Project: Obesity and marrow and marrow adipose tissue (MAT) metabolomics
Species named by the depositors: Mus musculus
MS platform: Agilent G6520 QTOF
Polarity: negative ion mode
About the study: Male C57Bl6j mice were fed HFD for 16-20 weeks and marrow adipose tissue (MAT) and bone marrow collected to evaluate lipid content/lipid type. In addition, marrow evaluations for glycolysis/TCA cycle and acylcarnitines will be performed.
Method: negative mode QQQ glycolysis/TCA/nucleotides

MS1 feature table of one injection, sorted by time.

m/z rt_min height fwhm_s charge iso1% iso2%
250.043 4.19 1.3e3 12 - - -
269.240 4.19 8.9e2 5 - - -
211.066 4.21 1.0e3 29 - - -
605.312 4.21 9.0e2 11 1 38 -
304.067 4.21 8.1e2 46 - - -
519.260 4.23 1.2e3 43 - - -
260.924 4.23 7.5e2 54 - - -
533.269 4.24 1.2e3 38 - - -
157.125 4.24 9.3e2 14 - - -
389.167 4.26 1.1e3 11 - - -
388.144 4.26 7.7e2 6 - - -
212.930 4.28 8.2e2 8 - - -
575.306 4.28 7.7e2 14 - - -
421.212 4.29 1.2e3 13 - - -
404.206 4.29 9.8e2 25 - - -
593.292 4.29 9.7e2 15 - - -
275.110 4.29 8.1e2 8 - - -
531.281 4.29 8.0e2 23 - - -
415.191 4.29 7.8e2 9 - - -
176.897 4.33 1.0e3 112 - - -
198.957 4.33 8.6e2 53 - - -
545.286 4.33 8.0e2 22 - - -
577.286 4.33 7.6e2 40 - - -
463.231 4.36 9.7e2 29 - - -
372.141 4.36 8.9e2 58 - - -
443.219 4.36 8.0e2 7 - - -
517.269 4.38 1.2e3 42 - - -
607.310 4.38 9.8e2 9 - - -
473.254 4.38 7.8e2 9 - - -
180.993 4.39 1.3e3 9 - - -
605.321 4.39 7.5e2 21 - - -
663.351 4.39 7.5e2 14 - - -
213.189 4.41 8.7e2 18 - - -
341.037 4.43 1.1e3 18 - - -
265.151 4.43 1.1e3 66 - - -
505.251 4.43 9.7e2 31 - - -
311.913 4.43 9.3e2 51 - - -
405.203 4.43 8.4e2 18 - - -
172.843 4.43 7.9e2 12 - - -
250.984 4.44 1.0e3 107 - - -
535.267 4.44 8.2e2 27 - - -
250.042 4.46 1.3e3 19 - - -
311.173 4.46 1.3e3 41 - - -
433.213 4.46 1.3e3 27 - - -
180.995 4.46 9.5e2 24 - - -
276.936 4.46 8.6e2 35 - - -
515.280 4.46 8.5e2 6 - - -
297.158 4.48 8.3e2 25 - - -
431.199 4.48 7.8e2 9 - - -
337.902 4.48 7.7e2 42 - - -
491.247 4.48 7.6e2 21 - - -
313.912 4.49 8.5e2 30 - - -
503.265 4.51 1.3e3 56 - - -
311.917 4.51 1.1e3 8 - - -
208.074 4.53 1.6e3 189 - - -
487.278 4.53 1.3e3 52 - - -
276.053 4.53 1.3e3 40 - - -
517.272 4.54 1.2e3 24 - - -
493.238 4.54 1.2e3 17 1 37 -
387.200 4.54 1.1e3 24 - - -
535.278 4.54 9.6e2 25 - - -
268.903 4.54 8.7e2 49 - - -
317.096 4.54 7.8e2 9 - - -
417.199 4.54 7.8e2 15 - - -
325.189 4.56 1.3e3 24 - - -
177.043 4.56 1.1e3 142 - - -
459.226 4.56 1.0e3 63 - - -
290.910 4.56 8.1e2 74 - - -
486.253 4.56 7.9e2 29 - - -
507.251 4.57 1.4e3 25 1 36 -
519.271 4.57 1.2e3 11 - - -
529.283 4.57 9.1e2 32 - - -
445.229 4.57 8.7e2 8 - - -
430.978 4.57 8.2e2 88 - - -
587.350 4.61 1.0e3 80 - - -
591.304 4.61 8.4e2 26 - - -
625.322 4.61 8.0e2 40 - - -
373.190 4.62 1.2e3 14 - - -
345.159 4.64 1.4e3 14 - - -
253.218 4.64 1.0e3 8 - - -
473.242 4.64 8.5e2 19 - - -
461.247 4.66 1.6e3 43 - - -
493.236 4.66 1.5e3 33 - - -
241.222 4.66 1.2e3 12 - - -
180.992 4.66 9.3e2 11 - - -
547.276 4.66 8.4e2 13 - - -
177.904 4.66 8.1e2 81 - - -
288.072 4.67 1.5e3 45 - - -
581.281 4.67 7.7e2 14 - - -
309.106 4.67 7.5e2 19 - - -
299.205 4.69 1.2e3 16 1 27 -
607.311 4.69 8.5e2 18 - - -
269.249 4.69 7.8e2 28 - - -
463.233 4.71 7.6e2 4 - - -
551.276 4.72 1.4e3 47 - - -
373.184 4.72 1.2e3 14 - - -
119.021 4.72 1.2e3 99 - - -
445.229 4.72 1.2e3 6 - - -
381.136 4.72 1.1e3 13 - - -
470.258 4.72 9.8e2 81 - - -
276.053 4.74 1.4e3 69 - - -
567.277 4.74 9.4e2 6 - - -
475.246 4.74 8.1e2 8 - - -
389.016 4.74 7.6e2 7 - - -
263.061 4.76 1.5e3 17 - - -
327.025 4.76 1.4e3 17 - - -
195.037 4.76 7.5e2 34 - - -
505.263 4.77 8.8e2 39 - - -
141.019 4.77 8.6e2 82 - - -
259.924 4.77 8.5e2 23 - - -
317.103 4.77 8.4e2 9 - - -
343.167 4.77 8.2e2 10 - - -
521.259 4.77 8.1e2 22 - - -
447.229 4.79 1.5e3 22 - - -
180.993 4.79 9.8e2 35 - - -
326.023 4.79 7.9e2 37 - - -
132.901 4.81 1.6e3 76 - - -
445.235 4.81 1.0e3 7 - - -
563.283 4.81 9.0e2 15 - - -
347.095 4.82 1.2e3 30 - - -
491.251 4.82 9.5e2 20 - - -
417.208 4.82 9.5e2 24 - - -
567.271 4.82 9.3e2 25 - - -
310.906 4.86 1.1e3 73 - - -
625.319 4.86 8.3e2 29 - - -
359.161 4.86 7.6e2 6 - - -
380.982 4.87 9.1e2 20 - - -
483.207 4.87 8.1e2 6 - - -
313.914 4.89 7.6e2 23 - - -
311.172 4.91 1.5e3 212 - - -
329.160 4.91 1.0e3 5 - - -
364.893 4.92 1.2e3 96 - - -
209.069 4.94 1.1e3 5 - - -
489.265 4.94 1.0e3 26 - - -
304.068 4.94 8.3e2 48 - - -
345.157 4.97 1.6e3 19 - - -
289.127 4.97 1.6e3 9 - - -
515.278 4.97 9.6e2 26 - - -
253.021 4.97 8.3e2 9 - - -
274.884 4.99 1.0e3 46 - - -
401.202 4.99 7.6e2 27 - - -
405.189 5.02 8.1e2 15 - - -
263.059 5.04 1.5e3 153 - - -
332.919 5.04 1.0e3 114 - - -
265.147 5.04 9.5e2 9 - - -
330.977 5.06 1.4e3 17 - - -
227.205 5.07 1.4e3 13 - - -
359.167 5.07 1.1e3 11 - - -
313.916 5.07 9.8e2 5 - - -
194.983 5.07 7.5e2 10 - - -
325.186 5.09 1.4e3 69 - - -
341.036 5.09 1.2e3 106 - - -
317.110 5.09 8.4e2 8 - - -
419.207 5.09 8.4e2 41 - - -
195.034 5.09 7.8e2 23 - - -
280.987 5.09 7.8e2 79 - - -
250.042 5.11 1.3e3 32 - - -
157.125 5.12 7.8e2 11 - - -
212.932 5.14 1.2e3 132 - - -
173.960 5.14 1.2e3 108 - - -
356.996 5.14 1.2e3 20 1 32 -
417.201 5.14 9.7e2 32 - - -
517.280 5.14 8.1e2 14 - - -
372.141 5.16 9.6e2 22 - - -
253.221 5.19 1.1e3 24 - - -
290.909 5.19 8.2e2 34 - - -
297.032 5.20 1.2e3 112 - - -
313.912 5.20 1.1e3 69 - - -
211.934 5.20 1.0e3 96 - - -
157.127 5.20 9.1e2 10 - - -
365.035 5.20 8.2e2 63 - - -
177.042 5.22 1.0e3 14 - - -
330.981 5.22 8.7e2 8 - - -
332.922 5.24 9.2e2 15 - - -
489.266 5.24 8.5e2 7 - - -
250.045 5.25 1.5e3 6 - - -
487.283 5.25 1.2e3 16 - - -
265.151 5.25 1.2e3 17 - - -
310.905 5.25 1.1e3 69 - - -
275.112 5.25 9.6e2 25 - - -
433.205 5.25 7.6e2 15 - - -
257.927 5.27 9.6e2 9 - - -
268.905 5.29 8.7e2 28 - - -
501.264 5.32 7.9e2 19 - - -
285.109 5.34 1.5e3 11 - - -
173.959 5.35 1.1e3 5 - - -
316.067 5.37 1.6e3 87 - - -
269.251 5.37 9.5e2 26 - - -
157.125 5.39 1.7e3 22 - - -
421.222 5.39 9.1e2 11 - - -
415.190 5.39 8.9e2 34 - - -
274.880 5.42 8.4e2 7 - - -
329.102 5.44 1.2e3 8 - - -
503.270 5.44 8.3e2 39 - - -
217.112 5.44 7.6e2 12 - - -
250.983 5.45 1.1e3 41 - - -
128.032 5.45 9.3e2 15 - - -
177.045 5.45 7.6e2 6 - - -
359.173 5.49 1.1e3 29 - - -
487.277 5.49 9.6e2 7 - - -
